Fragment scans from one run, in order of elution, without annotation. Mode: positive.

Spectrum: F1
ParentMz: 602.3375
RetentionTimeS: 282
mass_to_charge: [120.0824,403.1804,371.1937,293.1659,86.0987,406.7143,147.0786,272.1395,585.3229,245.1869,130.0518,101.0738,183.1539,233.1677,407.2146,371.6916,211.1463,307.1633,404.1859,375.1860,121.0871,84.0470]
i: [100.0,58.4,41.5,40.0,32.2,31.3,28.7,26.7,25.0,20.6,20.4,19.3,19.2,17.3,15.3,14.9,14.0,13.2,13.0,12.4,12.2,9.9]

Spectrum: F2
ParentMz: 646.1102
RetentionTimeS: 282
mass_to_charge: [251.1533,217.1210,364.2376,314.1764,223.1592,183.1518,574.3805,234.1260,211.1454,166.0630,365.2415,110.0730,363.1819,252.1554,644.0176,315.1761,296.1637,324.2296,218.1236,226.1220,376.1979,308.2004]
i: [100.0,61.6,51.6,48.2,29.4,29.0,26.9,26.2,24.3,20.0,16.7,14.6,13.3,12.8,12.1,11.5,10.9,10.6,10.1,10.0,9.8,9.2]

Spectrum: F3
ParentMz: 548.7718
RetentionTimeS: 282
mass_to_charge: [120.0828,339.2063,345.1145,183.1509,355.0985,327.1022,121.0862,297.0944,325.0875,211.1474,410.2453,373.1115,279.1735,363.1263,391.1196,278.1318,101.0730,337.0903,535.2260,191.1217,228.1751,340.2064]
i: [100.0,34.7,23.3,22.7,22.0,15.9,15.1,15.1,15.1,15.0,14.1,12.0,11.3,9.6,9.1,7.9,7.7,7.4,7.4,7.0,6.1,5.9]

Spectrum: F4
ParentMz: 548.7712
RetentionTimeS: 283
mass_to_charge: [120.0829,339.2057,345.1159,355.0992,183.1517,297.0954,325.0890,327.1031,373.1098,211.1468,410.2441,279.1740,191.1209,101.0730,228.1727,121.0863,278.1308,132.1038,337.0893,391.1210,254.1189,363.1265]
i: [100.0,30.0,26.1,23.6,22.7,19.3,18.2,18.1,17.6,14.9,13.9,12.6,10.3,10.3,10.2,10.0,9.8,9.2,9.0,8.3,8.3,8.1]

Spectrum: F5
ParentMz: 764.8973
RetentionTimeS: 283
mass_to_charge: [120.0820,295.1680,478.7342,443.2175,487.7391,443.7167,470.2313,86.0990,452.2212,227.1792,479.2383,182.0842,425.2065,434.2111,460.7245,552.2631,469.7265,488.2432,136.0782,561.7776,608.8110,757.3629]
i: [100.0,61.1,52.1,46.5,37.5,35.4,30.3,29.9,29.3,28.3,26.9,24.3,24.0,22.5,21.5,20.3,20.2,20.2,19.9,18.4,18.2,17.9]

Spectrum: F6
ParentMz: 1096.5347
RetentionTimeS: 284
mass_to_charge: [688.4083,339.2060,764.3398,410.2445,689.4138,1042.5042,478.2747,565.2377,693.2929,355.1018,1043.5044,734.3309,1078.5231,337.0905,557.3130,765.3402,1079.5238,911.4059,347.1745,411.2481,746.3257,675.2885]
i: [100.0,84.8,66.5,66.0,51.6,46.3,40.9,38.2,36.3,35.4,27.3,26.2,24.8,23.6,23.4,23.4,23.2,21.8,19.3,17.7,16.1,15.1]

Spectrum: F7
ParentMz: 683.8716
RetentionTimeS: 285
mass_to_charge: [120.0830,371.1948,406.7134,86.0994,613.3199,295.1695,403.1794,407.2141,371.6954,182.0838,480.2491,293.1662,614.3222,136.0776,101.0731,480.7493,307.1652,272.1379,231.1733,199.1828,585.3269,165.0569]
i: [100.0,72.5,71.4,50.5,46.3,37.8,36.4,35.2,30.8,27.9,25.9,24.3,24.0,23.6,19.6,18.6,18.5,18.3,17.2,15.0,14.7,14.3]

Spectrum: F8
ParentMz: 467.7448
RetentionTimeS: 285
mass_to_charge: [120.0832,183.1521,171.0789,339.2070,219.0826,211.1472,410.2457,132.1039,247.0775,228.1743,344.1324,340.2093,86.0991,200.1055,153.0677,121.0860,172.1105,101.0730,242.1548,184.1551,279.1746,159.0617]
i: [100.0,70.3,59.0,47.7,44.6,29.4,20.0,14.4,13.7,12.8,12.7,12.0,10.9,10.9,10.8,10.5,9.8,9.2,9.2,9.1,8.4,8.2]

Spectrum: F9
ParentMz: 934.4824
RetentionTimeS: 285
mass_to_charge: [339.2068,656.3147,688.4106,410.2450,934.4815,344.1322,803.3866,183.1522,689.4139,478.2726,585.2780,657.3180,211.1477,340.2098,457.2186,557.3149,247.0783,804.3881,200.1056,228.1739,479.2729,411.2491]
i: [100.0,76.1,69.3,44.0,43.0,40.8,32.0,30.9,30.7,29.7,28.1,27.5,21.5,19.3,18.9,18.3,17.0,16.8,15.5,13.3,12.3,11.9]

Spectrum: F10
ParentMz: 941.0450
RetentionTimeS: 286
mass_to_charge: [941.0445,914.0293,913.5267,366.1350,441.3139,384.1464,932.0402,931.5362,336.1245,231.1742,348.1245,308.1294,914.5289,932.5405,898.5225,338.1396,730.9629,169.1373,899.0209,331.0979,731.4635,356.1516]
i: [100.0,80.4,73.2,72.5,67.2,66.4,63.5,62.2,56.2,55.9,54.2,53.2,52.8,45.1,43.2,42.7,40.8,38.4,38.1,36.6,34.6,29.5]

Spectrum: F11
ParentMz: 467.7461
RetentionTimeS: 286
mass_to_charge: [120.0833,183.1529,171.0799,219.0837,339.2087,211.1482,132.1042,410.2477,86.1002,101.0735,247.0783,344.1337,228.1734,184.1571,340.2090,153.0696,172.1104,200.1047,159.0608,242.1538,121.0859,155.0843]
i: [100.0,80.8,68.1,53.3,53.1,33.4,19.0,17.8,16.7,15.6,13.7,13.2,13.2,11.8,11.0,10.8,10.4,10.0,9.9,9.2,9.0,8.8]

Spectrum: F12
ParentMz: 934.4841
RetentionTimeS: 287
mass_to_charge: [339.2082,656.3169,688.4133,410.2473,344.1327,211.1477,183.1528,585.2789,803.3863,689.4125,657.3198,478.2750,913.5271,934.4808,366.1355,931.5372,730.9633,898.5239,348.1250,384.1456,340.2115,228.1745]
i: [100.0,71.3,69.0,51.6,42.1,37.1,36.9,32.5,30.6,28.7,28.1,27.5,27.4,26.2,22.8,22.5,22.1,22.0,20.7,19.7,19.3,19.2]

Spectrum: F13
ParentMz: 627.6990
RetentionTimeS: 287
mass_to_charge: [231.1741,169.1377,384.1459,86.0994,338.1396,308.1293,336.1238,366.1350,348.1243,197.1318,331.0978,70.0685,118.0889,179.0853,245.1174,192.0694,356.1487,510.8100,228.0896,210.0795,349.1089,388.7470]
i: [100.0,79.7,66.3,62.8,60.8,60.4,60.1,56.0,48.1,46.9,46.3,45.8,45.4,43.8,31.9,31.8,30.4,27.6,25.4,25.2,24.4,24.2]

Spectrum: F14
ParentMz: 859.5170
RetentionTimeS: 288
mass_to_charge: [859.5162,258.1128,169.1369,230.1177,851.0123,731.4655,730.9635,850.5119,197.1320,615.8813,441.3147,437.2113,851.5135,240.1021,231.1747,616.3824,212.1068,338.1409,211.1479,731.9664,310.2184,567.3237]
i: [100.0,68.9,61.8,58.2,50.9,49.4,48.3,44.6,44.3,35.1,33.6,33.2,32.1,31.7,30.3,29.1,25.1,24.5,24.5,24.0,22.8,22.6]

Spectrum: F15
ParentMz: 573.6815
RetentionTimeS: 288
mass_to_charge: [169.1369,230.1181,212.1071,197.1325,258.1128,240.1019,86.0996,231.1749,195.0806,510.8116,338.1415,213.0911,167.0853,70.0682,437.2119,183.1521,511.3134,241.0875,129.0683,409.2154,310.2166,355.1665]
i: [100.0,68.8,50.8,49.9,48.0,40.2,37.8,37.7,29.0,28.2,26.2,25.6,25.3,22.7,21.6,20.6,17.1,17.0,16.8,16.4,14.8,13.8]

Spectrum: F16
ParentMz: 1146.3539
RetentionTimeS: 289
mass_to_charge: [859.5171,860.0173,860.5208,731.4672,258.1130,730.9648,230.1163,861.0229,850.5103,851.0139,441.3178,169.1375,744.4315,851.5162,197.1318,240.1016,454.2370,437.2139,211.1486,731.9630,231.1722,801.4758]
i: [100.0,97.4,43.1,32.6,28.6,25.9,21.8,21.6,21.4,20.4,19.4,18.0,15.6,15.0,15.0,13.2,11.9,11.9,11.8,11.5,10.7,9.9]

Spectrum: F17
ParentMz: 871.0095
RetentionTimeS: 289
mass_to_charge: [871.0092,862.0009,741.9524,821.4733,742.4496,820.9706,197.1326,861.5059,862.4922,258.1127,230.1175,169.1343,863.0030,211.1458,811.9659,742.9570,101.0742,136.0763,821.9799,70.0694,227.1085,499.2917]
i: [100.0,6.0,5.8,4.9,4.0,4.0,3.7,3.3,3.3,3.2,3.1,3.1,2.6,2.5,2.2,2.0,1.8,1.8,1.4,1.2,1.2,1.2]

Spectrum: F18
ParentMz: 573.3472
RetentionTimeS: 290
mass_to_charge: [169.1366,230.1174,212.1069,197.1326,258.1132,240.1006,195.0794,86.1001,231.1749,167.0847,70.0682,510.8121,437.2099,170.1413,118.0891,183.1501,129.0698,338.1398,213.0922,511.3114,310.2146,409.2151]
i: [100.0,58.2,53.6,49.2,41.7,41.4,37.8,37.0,28.4,25.8,25.2,22.2,20.3,19.6,19.5,19.3,18.5,18.4,18.4,16.3,13.6,12.6]

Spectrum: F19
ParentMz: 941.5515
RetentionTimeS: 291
mass_to_charge: [941.5520,292.1341,421.1796,136.0785,181.1007,441.3151,730.9645,730.3897,231.1743,731.4642,825.9670,826.4685,197.1323,169.1372,293.1376,275.1080,883.0129,422.1818,211.1478,615.8814,617.3020,882.5099]
i: [100.0,92.0,73.1,57.0,35.5,30.5,21.8,21.4,19.2,18.1,18.1,17.1,16.8,16.6,16.5,16.3,15.3,15.1,14.9,14.5,14.4,14.0]

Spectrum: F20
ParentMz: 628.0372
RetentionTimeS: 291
mass_to_charge: [136.0787,292.1342,181.1009,421.1788,231.1744,169.1368,86.0993,197.1317,275.1083,183.1528,258.1132,293.1367,70.0686,137.0817,264.1388,422.1816,510.8133,617.3037,182.1039,310.2184,258.0813,404.1523]
i: [100.0,71.3,48.5,35.8,27.4,24.4,20.4,17.9,17.8,14.6,13.9,12.6,10.9,9.2,8.9,7.4,6.9,6.9,6.8,6.6,6.3,6.0]

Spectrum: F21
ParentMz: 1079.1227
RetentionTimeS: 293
mass_to_charge: [642.2886,1051.6034,1052.1057,612.2761,441.3157,357.1882,385.1827,1052.6063,367.1718,513.2435,483.2324,355.1708,1053.1074,327.1748,624.2772,643.2924,1037.1007,230.1427,1070.1157,730.9642,1036.5985,613.2798]
i: [100.0,84.5,82.2,75.6,73.7,67.5,67.5,66.4,56.6,51.8,40.1,38.9,37.6,37.3,36.0,36.0,33.6,33.5,29.5,29.0,28.1,27.1]

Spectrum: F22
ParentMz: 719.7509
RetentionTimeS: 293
mass_to_charge: [231.1747,357.1880,327.1770,642.2867,385.1818,612.2752,230.1426,355.1708,86.0992,367.1728,513.2432,711.4038,483.2328,211.1487,183.1519,375.2010,643.2893,194.1217,624.2739,403.1917,196.1374,339.1779]
i: [100.0,89.4,68.4,65.0,63.7,60.2,54.0,53.5,50.1,47.5,42.8,42.5,38.4,35.2,31.2,30.5,28.4,26.0,25.4,24.2,23.4,22.8]

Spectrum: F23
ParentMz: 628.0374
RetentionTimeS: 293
mass_to_charge: [136.0785,181.1008,292.1350,86.0991,120.0836,421.1775,182.0842,231.1750,169.1370,295.1686,165.0562,183.1526,197.1316,339.2107,137.0820,211.1471,578.2762,410.2500,548.2639,619.2993,309.1299,373.1467]
i: [100.0,50.9,46.5,43.9,40.3,30.1,26.6,24.1,19.1,15.7,15.7,15.1,14.3,13.5,12.7,12.6,12.5,10.9,10.7,10.6,10.3,9.6]

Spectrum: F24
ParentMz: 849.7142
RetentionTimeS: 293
mass_to_charge: [341.1880,244.1336,365.1990,478.2852,342.1897,120.0842,395.2353,347.1878,278.1534,366.1982,296.1651,147.0789,110.0733,183.1527,245.1340,479.2853,251.1573,488.2554,343.1953,223.1575,367.2401,129.1041]
i: [100.0,52.7,39.5,22.0,17.6,12.3,9.6,9.2,8.6,8.2,8.2,8.0,7.3,6.3,6.0,5.6,5.3,5.2,5.2,4.6,4.6,4.3]

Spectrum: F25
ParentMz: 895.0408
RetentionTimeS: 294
mass_to_charge: [583.3326,475.2300,725.4280,227.1069,296.2024,326.1780,331.1674,726.4335,230.1186,626.3625,527.2922,197.1325,300.1593,707.4200,584.3319,397.2513,342.1891,476.2360,169.1360,395.2703,298.1797,328.1590]
i: [100.0,69.6,69.0,58.2,44.0,41.1,37.2,36.1,35.0,32.6,32.5,29.3,29.3,28.5,28.2,26.9,25.8,25.4,25.4,25.1,24.6,22.1]

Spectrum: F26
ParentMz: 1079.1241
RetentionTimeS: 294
mass_to_charge: [642.2899,441.3157,1052.1038,367.1715,385.1835,357.1877,612.2767,1051.6075,513.2447,1052.6096,355.1709,483.2343,327.1763,624.2778,643.2928,211.1491,230.1441,730.9652,258.1136,1036.6027,231.1751,495.2334]
i: [100.0,87.8,76.2,70.6,69.8,67.4,66.0,65.4,62.5,56.7,48.7,41.4,40.9,39.7,39.4,36.7,35.9,34.2,32.7,29.8,29.0,28.4]

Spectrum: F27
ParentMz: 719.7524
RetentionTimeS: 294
mass_to_charge: [231.1754,357.1883,642.2878,367.1722,385.1824,86.1003,327.1775,612.2770,513.2470,230.1433,375.1956,183.1535,711.4093,355.1723,483.2319,643.2885,624.2797,169.1377,339.1753,211.1482,495.2359,258.1133]
i: [100.0,86.1,69.6,62.2,61.1,50.6,44.8,38.6,38.4,36.1,34.1,33.7,32.3,30.2,29.7,29.5,28.0,25.8,25.4,25.1,24.0,23.7]

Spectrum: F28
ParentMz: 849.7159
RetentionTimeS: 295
mass_to_charge: [341.1885,244.1342,365.2008,478.2870,342.1908,120.0839,278.1550,245.1361,367.2383,296.1647,347.1892,110.0742,366.2018,251.1552,395.2366,136.0801,147.0778,526.2800,479.2892,227.1069,129.1062,195.1167]
i: [100.0,49.6,45.3,19.7,19.4,13.6,10.6,10.4,9.2,8.7,8.4,8.3,8.2,7.9,7.9,7.4,7.4,6.4,5.8,5.6,5.3,5.2]

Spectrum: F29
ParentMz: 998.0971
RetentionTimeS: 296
mass_to_charge: [998.0972,405.2215,534.2664,258.1136,249.1650,441.3157,277.1600,136.0791,843.4771,535.2695,730.9668,882.5117,883.0141,292.1355,730.3904,421.1805,101.0742,731.4669,406.2245,211.1489,231.1754,939.0537]
i: [100.0,57.2,54.9,38.3,29.7,27.5,21.7,18.8,17.1,16.6,16.5,16.3,16.0,15.1,14.9,14.6,14.3,13.9,13.7,13.1,11.5,11.5]

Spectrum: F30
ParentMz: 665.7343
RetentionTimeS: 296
mass_to_charge: [136.0791,249.1648,405.2221,231.1751,258.1139,86.0999,534.2662,292.1352,169.1373,277.1609,101.0741,230.1190,197.1323,183.1533,421.1792,406.2235,211.1483,535.2695,510.8132,250.1685,181.1010,240.1019]
i: [100.0,91.2,66.7,62.5,58.5,43.9,43.3,40.6,38.1,37.5,28.9,28.7,28.4,24.4,21.4,20.1,18.2,16.4,15.2,15.1,15.0,13.5]

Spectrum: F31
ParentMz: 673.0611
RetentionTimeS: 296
mass_to_charge: [136.0794,249.1649,258.1142,86.0995,231.1763,405.2226,277.1614,183.1537,169.1380,292.1340,101.0737,230.1172,197.1331,137.0816,211.1461,534.2679,250.1665,70.0682,181.1025,421.1811,241.0880,535.2709]
i: [100.0,65.8,29.5,27.9,25.9,24.1,23.5,20.5,20.0,19.7,16.2,15.0,12.5,12.0,11.2,10.8,10.4,10.2,9.4,7.6,7.2,7.2]

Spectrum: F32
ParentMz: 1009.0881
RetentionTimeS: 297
mass_to_charge: [1009.0878,314.1781,244.1331,136.0789,341.1899,245.1316,120.0828,556.2466,583.3381,340.1677,296.2009,959.0534,998.0967,959.5613,741.9504,405.2218,183.1530,742.4615,217.1342,527.3013,534.2635,181.1026]
i: [100.0,5.0,4.7,4.1,2.7,2.6,2.3,2.0,2.0,1.9,1.8,1.8,1.8,1.7,1.7,1.7,1.6,1.6,1.5,1.5,1.5,1.4]

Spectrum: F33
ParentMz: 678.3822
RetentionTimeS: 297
mass_to_charge: [136.0791,249.1666,86.1000,277.1604,365.2025,244.1355,169.1369,341.1880,478.2837,137.0814,110.0769,258.1144,621.3602,70.0696,250.1661,183.1536,227.1079,231.1744,197.1379,678.3810,405.2216,563.6431]
i: [100.0,48.2,23.5,22.7,18.3,14.9,14.7,13.7,13.2,13.1,12.2,11.8,11.6,10.6,10.0,9.8,9.3,9.3,9.2,9.0,8.7,8.2]

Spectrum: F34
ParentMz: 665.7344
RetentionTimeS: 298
mass_to_charge: [136.0791,249.1660,405.2218,231.1738,258.1145,86.0995,169.1374,277.1601,534.2648,183.1516,292.1348,197.1333,230.1172,101.0743,535.2658,421.1792,211.1470,250.1685,241.0916,406.2248,181.1025,240.1034]
i: [100.0,77.1,69.4,61.7,56.6,48.6,46.3,43.5,36.9,35.0,33.7,28.7,28.4,24.4,17.0,16.2,15.8,15.8,15.4,14.2,14.0,13.5]

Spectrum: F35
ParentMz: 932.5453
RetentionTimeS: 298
mass_to_charge: [932.5439,341.1884,541.2905,688.3619,342.1916,470.2521,244.1344,801.4465,339.2104,410.2502,557.3192,183.1541,542.2910,347.1782,136.0782,120.0841,802.4523,689.3626,229.1050,591.3619,471.2551,513.2930]
i: [100.0,70.7,46.5,41.1,38.5,33.8,33.0,30.8,30.7,24.8,20.5,19.2,18.0,17.3,16.9,16.3,16.1,14.6,12.0,11.6,11.4,11.4]

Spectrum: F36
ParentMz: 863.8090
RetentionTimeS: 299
mass_to_charge: [328.2276,169.1384,197.1337,136.0789,649.3319,143.1227,261.1295,292.1368,341.1898,233.1345,244.1342,258.1149,779.4118,649.8350,120.0852,329.2334,722.8687,70.0689,779.9116,421.1819,613.8110,836.4608]
i: [100.0,69.8,56.6,55.7,39.4,37.4,36.1,36.1,35.8,32.3,29.3,28.1,26.4,24.3,23.5,22.9,22.9,22.6,22.6,22.0,21.9,19.8]

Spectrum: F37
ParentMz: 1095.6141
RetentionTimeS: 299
mass_to_charge: [1095.6107,801.4506,541.2911,914.5367,688.3624,339.2089,470.2532,802.4523,410.2493,557.3196,915.5389,689.3638,670.4050,342.1925,783.4914,542.2952,660.3665,347.1802,803.4542,773.4573,671.4094,460.2634]
i: [100.0,38.9,37.5,31.4,30.7,27.2,25.4,21.2,20.5,17.1,17.0,15.2,14.6,11.8,11.3,11.2,9.3,9.0,8.8,8.5,7.0,6.7]

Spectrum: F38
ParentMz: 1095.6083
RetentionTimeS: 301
mass_to_charge: [1095.6146,688.3633,541.2949,801.4505,339.2104,410.2498,914.5345,470.2549,557.3197,670.4094,342.1901,802.4581,915.5437,136.0805,542.2921,341.1903,460.2630,689.3678,211.1504,783.4931,183.1537,660.3660]
i: [100.0,53.8,53.0,49.5,49.2,46.3,42.5,40.7,28.2,27.4,25.5,24.3,23.4,21.1,19.3,18.0,17.9,17.8,17.4,16.8,15.8,15.8]

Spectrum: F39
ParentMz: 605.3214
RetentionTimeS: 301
mass_to_charge: [120.0842,339.2100,410.2486,183.1517,355.1031,86.1002,245.1914,211.1479,373.1138,297.0960,345.1203,337.0944,325.0934,327.1070,565.2462,535.2298,228.1771,121.0876,340.2142,422.1476,233.1707,356.1072]
i: [100.0,52.0,33.3,28.8,24.8,21.6,21.6,16.5,16.1,15.5,15.0,14.5,14.4,13.9,12.4,11.3,10.8,9.6,9.6,8.8,8.6,8.4]

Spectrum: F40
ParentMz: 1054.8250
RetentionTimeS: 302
mass_to_charge: [136.0795,292.1353,647.3544,428.2243,227.1808,441.3164,421.1813,405.2223,299.1786,199.1855,244.0982,157.1389,928.5219,518.3086,648.3550,211.1498,258.1139,907.5125,730.9691,534.2695,129.1066,231.1749]
i: [100.0,97.3,96.8,66.0,56.4,54.5,54.1,44.2,41.6,39.4,36.6,34.6,34.2,33.7,33.2,32.7,32.5,29.9,28.8,26.5,26.2,26.0]

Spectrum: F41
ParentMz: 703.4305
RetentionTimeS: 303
mass_to_charge: [136.0797,227.1813,292.1349,231.1760,199.1861,647.3528,421.1805,86.1002,183.1541,169.1375,181.1028,390.2477,258.1149,197.1322,405.2243,648.3585,118.0902,534.2642,228.1859,683.4154,230.1180,200.1884]
i: [100.0,71.8,67.8,63.5,55.1,44.6,43.0,41.0,33.4,28.0,27.2,24.4,23.4,20.8,20.8,17.1,15.1,15.0,14.4,14.4,13.9,13.7]

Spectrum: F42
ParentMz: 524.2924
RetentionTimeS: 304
mass_to_charge: [339.2100,183.1540,171.0809,120.0844,219.0848,410.2488,211.1494,86.0998,132.1052,200.1076,344.1357,247.0805,340.2113,411.2519,245.1923,347.1786,228.1759,172.1138,184.1556,242.1577,159.0626,121.0882]
i: [100.0,97.4,90.0,85.9,69.9,58.1,50.1,45.5,32.6,26.8,24.7,24.4,19.3,18.8,18.1,17.1,16.4,15.7,14.5,11.8,11.4,11.3]

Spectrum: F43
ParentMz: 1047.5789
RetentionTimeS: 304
mass_to_charge: [339.2106,656.3214,803.3932,1047.5756,916.4768,801.5052,410.2480,657.3248,917.4838,344.1356,585.2817,591.3623,557.3199,804.3959,347.1810,583.3350,802.5081,457.2191,340.2120,183.1541,670.4065,475.2343]
i: [100.0,90.2,77.6,66.7,53.8,52.5,50.2,38.0,36.1,35.4,32.9,32.3,31.9,30.3,25.9,25.5,24.8,23.4,23.2,22.3,21.3,21.0]

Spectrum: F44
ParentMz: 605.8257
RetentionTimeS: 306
mass_to_charge: [339.2108,182.0857,219.0849,410.2489,183.1546,136.0797,171.0807,165.0587,557.3209,211.1497,295.1720,86.1003,120.0844,347.1804,344.1352,247.0803,340.2141,200.1072,529.3271,228.1767,411.2506,558.3219]
i: [100.0,78.8,72.2,67.4,64.6,64.4,63.5,57.1,42.5,36.0,35.1,33.3,31.9,28.0,25.7,25.5,23.5,22.4,19.1,18.9,15.9,13.3]

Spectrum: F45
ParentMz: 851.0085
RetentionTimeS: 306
mass_to_charge: [437.2132,409.2174,169.1379,338.1429,231.1762,550.2987,441.3165,211.1493,183.1534,438.2160,607.3220,324.2368,197.1332,410.2209,442.3190,630.8558,736.4265,679.3804,86.0999,551.3012,631.3560,711.4064]
i: [100.0,59.2,57.7,53.3,49.7,41.6,37.6,30.9,28.4,24.3,17.7,16.3,13.9,13.5,12.8,12.3,12.3,11.9,11.7,11.5,10.9,10.7]

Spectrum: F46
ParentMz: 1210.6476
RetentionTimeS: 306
mass_to_charge: [916.4807,1029.5645,339.2098,656.3204,803.3916,1210.6428,1030.5688,917.4810,410.2491,557.3210,804.3979,585.2835,670.4047,183.1535,657.3224,457.2236,344.1364,1031.5746,341.1906,898.5241,211.1500,347.1789]
i: [100.0,94.8,91.0,84.2,78.1,67.1,63.0,59.8,54.5,39.7,37.7,34.0,31.9,29.6,28.1,28.0,25.9,23.8,20.9,20.2,20.1,20.1]

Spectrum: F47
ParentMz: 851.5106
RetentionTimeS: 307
mass_to_charge: [437.2138,169.1382,409.2175,338.1428,231.1758,183.1540,441.3183,211.1495,550.2997,438.2175,86.1000,197.1332,410.2217,607.3210,324.2356,70.0693,339.1455,711.4077,551.3027,630.8564,683.4152,631.3569]
i: [100.0,86.1,68.1,61.4,52.0,36.0,35.4,34.1,32.1,25.4,21.5,18.5,16.2,15.9,15.1,13.4,13.0,11.8,11.1,10.3,10.3,10.2]

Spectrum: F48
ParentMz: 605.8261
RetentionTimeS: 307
mass_to_charge: [339.2115,136.0790,410.2513,171.0808,182.0864,165.0587,219.0861,183.1540,120.0853,86.1007,295.1737,211.1494,247.0818,344.1353,347.1796,340.2137,557.3223,529.3231,70.0698,199.1852,228.1788,460.2651]
i: [100.0,66.5,62.2,55.1,54.2,51.7,50.7,44.0,40.5,32.9,32.4,25.8,25.8,21.7,20.8,19.5,18.8,16.4,15.5,14.5,14.2,14.0]

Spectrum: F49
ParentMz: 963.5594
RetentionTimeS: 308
mass_to_charge: [136.0790,231.1765,169.1379,197.1331,120.0844,86.0999,299.2151,441.3177,421.1824,928.5187,615.8831,183.1530,292.1370,211.1490,929.0195,871.9763,258.1135,129.1059,798.4417,731.4686,730.9700,244.1340]
i: [100.0,70.8,59.7,52.7,49.7,39.9,39.1,38.4,35.9,34.7,34.0,33.9,33.3,32.5,31.0,30.4,29.2,29.1,28.3,27.4,26.2,25.3]

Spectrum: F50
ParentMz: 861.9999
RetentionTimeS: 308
mass_to_charge: [862.0002,437.2124,169.1391,409.2205,183.1533,231.1765,338.1417,211.1498,441.3179,550.2983,86.1000,136.0785,197.1331,120.0845,226.1251,244.1352,607.3209,638.3674,438.2212,217.1396,340.1685,812.4670]
i: [100.0,28.0,21.6,17.6,16.2,15.7,15.7,12.3,11.9,11.4,10.8,10.3,10.2,8.7,7.8,7.8,7.0,6.5,6.1,5.9,5.7,5.7]

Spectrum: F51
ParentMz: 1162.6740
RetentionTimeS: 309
mass_to_charge: [730.9686,1151.7184,197.1342,136.0795,731.4689,441.3177,169.1384,231.1769,339.1992,120.0838,475.2331,1152.7236,1094.6953,216.1299,292.1357,321.1878,421.1822,583.3367,311.2053,227.1083,293.1930,517.3152]
i: [100.0,97.6,89.4,80.1,78.9,77.9,76.5,75.5,72.6,71.2,65.1,64.3,55.6,55.1,54.2,54.2,52.5,44.9,43.7,43.3,42.4,41.5]

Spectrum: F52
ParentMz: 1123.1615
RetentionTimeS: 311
mass_to_charge: [197.1336,730.9693,169.1383,310.2201,441.3174,731.4706,136.0791,213.1656,231.1757,1094.6919,1008.5670,744.0958,292.1357,185.1696,120.0848,1008.9030,421.1809,583.3351,743.7607,830.8167,211.1498,1115.6388]
i: [100.0,97.1,96.6,95.4,88.2,85.4,81.0,72.9,70.5,66.9,64.3,61.2,58.7,58.4,57.6,57.4,56.5,49.2,48.9,47.8,46.0,42.2]

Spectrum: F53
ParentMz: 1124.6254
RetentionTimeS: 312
mass_to_charge: [169.1385,197.1336,441.3175,310.2209,730.9700,136.0791,213.1638,731.4682,185.1704,120.0838,231.1746,1008.8997,421.1799,615.8859,1008.5700,1094.6949,583.3376,744.4304,744.0954,258.1144,211.1495,292.1367]
i: [100.0,96.4,86.3,84.9,84.0,81.7,67.4,67.2,63.7,62.9,59.5,55.8,53.8,53.2,52.1,50.7,50.3,50.0,47.8,46.5,46.1,44.8]

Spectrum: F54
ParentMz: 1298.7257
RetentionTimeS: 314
mass_to_charge: [475.2331,583.3352,326.1790,227.1076,1057.5603,638.3629,296.2044,476.2382,584.3402,342.1916,341.1889,455.2759,1032.6287,1058.5668,340.1729,197.1334,249.1308,395.2716,453.2574,937.5040,733.4092,183.1530]
i: [100.0,74.2,39.2,38.4,32.0,27.8,24.9,24.8,22.1,20.7,20.5,19.9,19.9,19.2,16.6,15.4,14.4,13.5,13.0,12.2,12.0,11.8]

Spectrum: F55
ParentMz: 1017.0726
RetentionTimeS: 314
mass_to_charge: [120.0845,583.3364,475.2317,136.0804,227.1087,169.1376,326.1781,197.1327,201.1280,638.3619,455.2737,226.1235,86.0997,217.1387,245.1346,300.1998,340.1704,199.1124,395.2362,173.1331,296.1668,296.2022]
i: [100.0,78.0,75.9,67.9,65.9,60.3,56.8,50.1,48.6,45.9,42.7,42.4,41.9,41.3,39.7,33.8,33.8,33.7,33.6,32.2,32.1,30.6]

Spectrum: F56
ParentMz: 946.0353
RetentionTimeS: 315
mass_to_charge: [120.0854,136.0793,226.1249,169.1374,296.1679,187.1494,197.1334,251.1567,217.1377,245.1355,70.0689,395.2373,292.1369,86.1006,364.2426,673.3537,183.1546,173.1322,278.1555,367.2424,526.2764,129.1059]
i: [100.0,80.5,60.0,51.5,47.9,45.7,45.7,44.3,43.2,38.9,38.9,37.2,36.9,35.3,35.3,35.2,33.9,32.8,32.2,29.2,28.9,28.8]

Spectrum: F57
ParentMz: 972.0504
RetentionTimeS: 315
mass_to_charge: [120.0846,136.0800,169.1385,231.1763,197.1325,251.1481,269.1553,183.1546,129.1052,258.1132,217.1398,86.0997,226.1251,211.1503,292.1362,441.3176,221.1347,245.1339,297.1513,226.1605,421.1804,731.4738]
i: [100.0,87.6,60.0,53.1,51.6,42.8,42.1,41.7,40.6,40.6,38.1,34.5,34.4,34.2,33.0,32.6,32.2,30.9,30.2,30.0,28.9,27.8]

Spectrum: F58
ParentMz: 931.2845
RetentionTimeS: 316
mass_to_charge: [231.1761,649.3376,649.8387,143.1220,233.1341,136.0795,779.9149,722.8724,169.1380,779.4158,120.0839,613.8163,261.1295,197.1330,211.1491,734.3909,292.1370,441.3173,836.4590,258.1150,614.3173,86.1002]
i: [100.0,93.5,77.5,76.9,75.3,73.6,59.4,58.1,55.1,52.2,51.6,49.5,48.5,48.3,45.8,45.6,44.7,43.6,41.5,39.4,39.3,39.0]

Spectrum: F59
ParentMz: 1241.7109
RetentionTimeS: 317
mass_to_charge: [441.3179,1151.7208,649.3358,864.4661,730.9697,864.9720,1131.5988,734.3904,1131.0994,807.9260,808.4290,731.4682,921.0133,734.8900,921.5159,1152.7196,1241.7106,722.8684,1132.1024,865.4685,1094.6930,649.8402]
i: [100.0,91.9,89.3,83.5,82.8,80.2,77.8,77.6,75.8,71.8,61.2,59.8,59.7,59.5,58.8,57.5,55.3,55.3,54.6,53.2,51.5,50.0]

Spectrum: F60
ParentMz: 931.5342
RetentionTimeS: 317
mass_to_charge: [231.1754,649.3358,136.0791,233.1342,143.1213,169.1391,649.8378,722.8728,779.4135,292.1366,613.8148,197.1340,120.0848,261.1296,779.9150,211.1487,86.0996,441.3147,171.1176,734.3901,723.3704,183.1521]
i: [100.0,89.3,84.9,68.3,65.2,63.6,62.1,58.1,56.2,54.0,51.6,51.3,50.1,49.1,47.0,46.0,44.5,42.1,39.5,39.5,39.2,37.6]

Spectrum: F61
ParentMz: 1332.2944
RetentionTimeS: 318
mass_to_charge: [730.9702,1151.7185,731.4694,441.3188,169.1373,1152.7209,231.1757,1094.6925,136.0792,197.1342,673.3537,526.2802,211.1491,616.3878,183.1538,731.9697,395.2349,1153.7189,1095.6979,292.1361,326.1790,296.1657]
i: [100.0,97.8,94.6,64.0,62.6,59.8,49.1,45.4,39.9,39.1,38.3,38.2,37.9,36.8,36.7,34.2,33.5,33.4,31.3,30.3,29.4,28.1]

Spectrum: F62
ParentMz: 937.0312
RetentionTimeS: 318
mass_to_charge: [120.0837,136.0797,197.1333,231.1759,86.0995,233.1353,169.1382,226.1240,211.1488,70.0690,129.1052,143.1219,278.1563,441.3171,395.2387,245.1349,292.1356,217.1388,183.1539,296.1649,340.1682,258.1123]
i: [100.0,88.1,56.1,54.2,46.6,45.6,43.0,42.9,40.4,38.4,33.3,32.3,31.6,31.3,30.4,29.9,29.6,29.2,29.1,28.0,24.0,23.6]

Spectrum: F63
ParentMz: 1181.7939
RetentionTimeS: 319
mass_to_charge: [742.3906,120.0849,1151.7162,742.8908,231.1760,731.4681,730.9691,169.1370,395.2350,526.2691,187.1488,136.0785,1152.7227,441.3162,673.3491,197.1328,211.1497,292.1360,615.8815,217.1381,110.0749,579.8045]
i: [100.0,99.9,86.3,71.2,68.5,67.0,66.8,64.7,63.7,60.1,59.3,56.1,55.2,52.9,50.1,49.3,46.4,45.7,45.5,43.2,43.1,40.6]

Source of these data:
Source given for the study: food metagenome
Mass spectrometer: maXis
Material: food and beverage
Extract: ethanol
Method: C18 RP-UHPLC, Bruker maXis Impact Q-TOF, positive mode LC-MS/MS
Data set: Global Foodomics dataset 3500
MassIVE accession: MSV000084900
